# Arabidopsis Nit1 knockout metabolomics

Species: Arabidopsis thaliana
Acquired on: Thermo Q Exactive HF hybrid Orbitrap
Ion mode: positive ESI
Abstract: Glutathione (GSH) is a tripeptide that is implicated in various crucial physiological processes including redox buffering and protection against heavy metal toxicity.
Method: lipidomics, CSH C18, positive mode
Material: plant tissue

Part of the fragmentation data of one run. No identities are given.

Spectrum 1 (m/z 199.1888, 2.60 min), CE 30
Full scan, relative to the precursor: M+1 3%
#peak_mz  Abund
74.097  15
199.189  1000

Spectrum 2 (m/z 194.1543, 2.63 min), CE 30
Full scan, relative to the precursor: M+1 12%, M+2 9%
#peak_mz  Abund
98.060  11
104.071  30
129.073  13
135.044  38
194.154  1000

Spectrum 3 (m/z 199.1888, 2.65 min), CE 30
#peak_mz  Abund
74.097  14
199.189  1000

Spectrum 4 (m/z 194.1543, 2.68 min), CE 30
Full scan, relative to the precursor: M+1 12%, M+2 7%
#peak_mz  Abund
98.060  11
104.071  21
129.073  9
135.044  48
194.154  1000

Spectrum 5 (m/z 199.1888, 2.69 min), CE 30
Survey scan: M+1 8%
#peak_mz  Abund
74.097  20
80.948  8
199.189  1000

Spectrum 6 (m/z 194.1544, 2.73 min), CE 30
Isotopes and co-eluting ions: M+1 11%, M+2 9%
#peak_mz  Abund
98.060  13
104.071  17
129.073  8
135.044  36
194.154  1000

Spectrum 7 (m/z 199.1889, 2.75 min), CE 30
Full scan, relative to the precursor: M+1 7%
#peak_mz  Abund
74.097  18
199.189  1000

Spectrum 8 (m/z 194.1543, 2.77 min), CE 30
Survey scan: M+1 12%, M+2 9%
#peak_mz  Abund
98.060  13
104.071  29
129.073  10
135.044  45
194.154  1000

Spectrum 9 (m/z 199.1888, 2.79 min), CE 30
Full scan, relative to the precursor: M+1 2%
#peak_mz  Abund
74.097  17
199.189  1000

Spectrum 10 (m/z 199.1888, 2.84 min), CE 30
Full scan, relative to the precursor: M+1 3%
#peak_mz  Abund
74.096  17
80.948  7
83.086  8
100.076  11
199.189  1000

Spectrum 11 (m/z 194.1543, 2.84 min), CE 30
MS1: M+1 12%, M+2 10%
#peak_mz  Abund
98.060  12
104.071  23
129.073  10
135.044  46
194.154  1000

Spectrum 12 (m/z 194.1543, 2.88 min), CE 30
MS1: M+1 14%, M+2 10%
#peak_mz  Abund
98.060  13
104.071  28
129.073  12
135.044  39
194.154  1000

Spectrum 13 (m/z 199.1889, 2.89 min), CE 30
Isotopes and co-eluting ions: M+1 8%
#peak_mz  Abund
74.097  16
199.189  1000

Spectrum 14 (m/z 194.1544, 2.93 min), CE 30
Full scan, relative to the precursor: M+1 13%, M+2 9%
#peak_mz  Abund
98.060  15
104.071  22
129.073  8
135.044  42
194.154  1000

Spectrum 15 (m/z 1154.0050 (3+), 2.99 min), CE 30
#peak_mz  Abund
86.097  438
120.081  140
176.038  112
215.139  119
261.127  179
289.122  233
308.161  116
344.163  97
354.148  201
372.159  1000
373.162  123
390.170  464
485.243  644
486.246  107
503.253  209
586.290  104
604.300  272
655.314  118
673.324  131
836.386  143
899.608  94
1148.333  135
1148.666  102
1230.270  177
1230.774  229
1231.266  94
1303.807  204
1304.308  270
1304.810  122
1385.839  139
1428.860  99
1429.355  173
1429.853  91
1479.381  181
1479.878  297
1480.375  162

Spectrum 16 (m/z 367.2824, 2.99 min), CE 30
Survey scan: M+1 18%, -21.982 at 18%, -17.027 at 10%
#peak_mz  Abund
367.174  6
367.282  1000
367.391  8

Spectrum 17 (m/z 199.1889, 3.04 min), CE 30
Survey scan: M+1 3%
#peak_mz  Abund
74.096  14
100.076  7
199.189  1000

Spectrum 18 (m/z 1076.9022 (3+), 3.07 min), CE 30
#peak_mz  Abund
72.081  140
86.097  762
120.081  132
132.102  99
159.092  208
176.038  296
189.124  91
201.124  162
258.123  94
261.127  94
273.055  105
276.156  165
291.065  765
329.160  100
332.164  90
358.143  215
376.154  652
377.157  109
404.149  1000
405.152  200
432.257  199
489.279  567
490.283  137
503.217  448
504.220  126
572.239  209
590.248  114
675.358  444
676.362  175
685.323  280
686.323  91
774.409  416
775.410  177
873.495  258
874.498  149
1073.611  161

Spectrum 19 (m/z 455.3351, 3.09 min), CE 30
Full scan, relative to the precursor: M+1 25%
#peak_mz  Abund
455.183  6
455.335  1000

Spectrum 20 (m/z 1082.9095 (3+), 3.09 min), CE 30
#peak_mz  Abund
86.097  902
120.081  146
132.102  137
159.092  177
176.038  186
201.124  130
276.155  214
291.065  613
358.143  176
376.154  575
392.151  124
404.149  1000
405.151  147
420.145  232
432.257  302
489.278  784
490.282  138
503.216  550
572.239  240
590.246  151
675.358  700
676.364  186
685.323  373
701.312  111
703.333  114
774.415  687
775.421  231
790.360  115
873.497  458
874.505  167
960.453  147
986.580  178
1031.487  126
1073.607  285
1074.624  132
1228.666  146

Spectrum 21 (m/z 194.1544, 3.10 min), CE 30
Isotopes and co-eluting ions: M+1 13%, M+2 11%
#peak_mz  Abund
98.060  11
104.071  28
129.073  12
135.044  35
194.154  1000

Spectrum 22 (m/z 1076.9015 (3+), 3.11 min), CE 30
#peak_mz  Abund
72.081  117
86.097  578
120.081  80
132.102  88
159.092  116
176.039  176
201.124  123
261.128  86
276.156  161
291.065  621
358.144  163
376.153  564
377.158  81
404.149  1000
405.151  124
432.259  203
489.279  521
490.280  104
503.217  462
504.221  77
572.239  223
590.253  103
675.359  406
676.359  116
685.324  360
774.406  483
775.412  124
873.495  345
874.496  101
960.452  94
986.572  105
1031.486  100
1073.612  223
1074.608  104
1228.653  94
1273.714  86

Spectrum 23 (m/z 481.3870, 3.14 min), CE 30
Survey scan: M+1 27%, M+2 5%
#peak_mz  Abund
80.948  24
82.945  239
213.889  17
421.294  17
481.387  1000

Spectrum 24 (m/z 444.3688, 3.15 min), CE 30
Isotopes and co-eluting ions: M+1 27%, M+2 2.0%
#peak_mz  Abund
90.919  158
111.492  158
214.648  1000

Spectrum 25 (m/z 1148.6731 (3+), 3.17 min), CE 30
#peak_mz  Abund
74.060  101
86.096  953
120.081  205
136.076  105
187.144  126
197.128  117
215.139  145
273.127  372
318.182  111
338.154  132
356.164  1000
357.167  204
374.175  439
375.177  83
469.248  522
470.251  130
487.259  224
570.294  103
588.306  172
639.318  157
657.327  126
820.391  131
899.608  99
1015.643  122
1072.186  113
1230.775  216
1231.271  134
1303.796  88
1304.300  253
1304.800  196
1385.834  104
1386.328  85
1429.344  96
1429.845  88
1479.869  163
1480.368  157

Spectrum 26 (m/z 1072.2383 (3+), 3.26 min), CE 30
#peak_mz  Abund
72.081  83
86.097  1000
120.081  75
132.102  68
159.092  118
201.124  76
275.070  103
276.156  96
282.181  60
329.161  76
360.158  248
388.154  579
389.156  106
432.258  126
487.223  263
488.226  66
489.280  329
490.282  98
556.244  258
557.245  86
574.254  105
669.328  262
670.333  106
675.358  296
676.360  117
687.338  56
758.376  230
759.380  122
774.427  250
775.430  109
873.494  179
874.498  110
944.451  66
986.580  70
1015.493  67
1074.614  67

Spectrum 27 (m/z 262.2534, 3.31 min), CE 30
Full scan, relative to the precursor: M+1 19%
#peak_mz  Abund
262.188  6
262.253  1000
262.320  9

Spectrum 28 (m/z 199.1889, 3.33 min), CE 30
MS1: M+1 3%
#peak_mz  Abund
74.097  15
199.189  1000

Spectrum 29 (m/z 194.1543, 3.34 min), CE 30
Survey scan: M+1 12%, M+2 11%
#peak_mz  Abund
98.060  12
104.071  26
129.073  14
135.044  28
194.154  1000

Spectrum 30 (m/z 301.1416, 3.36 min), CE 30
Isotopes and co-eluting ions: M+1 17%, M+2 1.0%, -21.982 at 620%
#peak_mz  Abund
83.086  7
301.142  1000

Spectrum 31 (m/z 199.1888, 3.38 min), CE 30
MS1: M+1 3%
#peak_mz  Abund
74.097  17
100.076  7
199.189  1000

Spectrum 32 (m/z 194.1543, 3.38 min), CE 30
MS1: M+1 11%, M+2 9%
#peak_mz  Abund
98.060  16
104.071  27
129.073  11
135.044  31
194.154  1000

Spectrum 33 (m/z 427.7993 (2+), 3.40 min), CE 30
#peak_mz  Abund
81.070  55
83.086  23
86.097  108
95.086  56
104.107  32
109.102  30
125.000  53
165.127  33
171.139  20
184.074  1000
185.077  25
209.191  28
289.253  21
317.249  43
335.258  79
671.523  24

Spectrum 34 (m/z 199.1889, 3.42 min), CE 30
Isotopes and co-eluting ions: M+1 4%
#peak_mz  Abund
74.097  17
100.076  11
199.189  1000

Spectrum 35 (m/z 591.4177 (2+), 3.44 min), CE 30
#peak_mz  Abund
147.847  9
147.861  5
591.418  1000

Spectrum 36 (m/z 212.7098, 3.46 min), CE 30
#peak_mz  Abund
134.145  242
157.101  1000
171.117  461

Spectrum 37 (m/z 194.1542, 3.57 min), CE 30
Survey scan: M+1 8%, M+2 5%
#peak_mz  Abund
98.060  12
104.071  36
129.073  13
135.044  33
194.154  1000

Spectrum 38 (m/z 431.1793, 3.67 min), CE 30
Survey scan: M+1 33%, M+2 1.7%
#peak_mz  Abund
184.073  14
415.147  11
416.156  14
431.179  1000

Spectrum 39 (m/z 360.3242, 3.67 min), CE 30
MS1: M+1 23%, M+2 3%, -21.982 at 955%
#peak_mz  Abund
90.077  7
360.324  1000

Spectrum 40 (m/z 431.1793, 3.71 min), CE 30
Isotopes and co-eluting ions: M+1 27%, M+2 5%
#peak_mz  Abund
184.074  15
415.146  13
416.155  18
431.179  1000
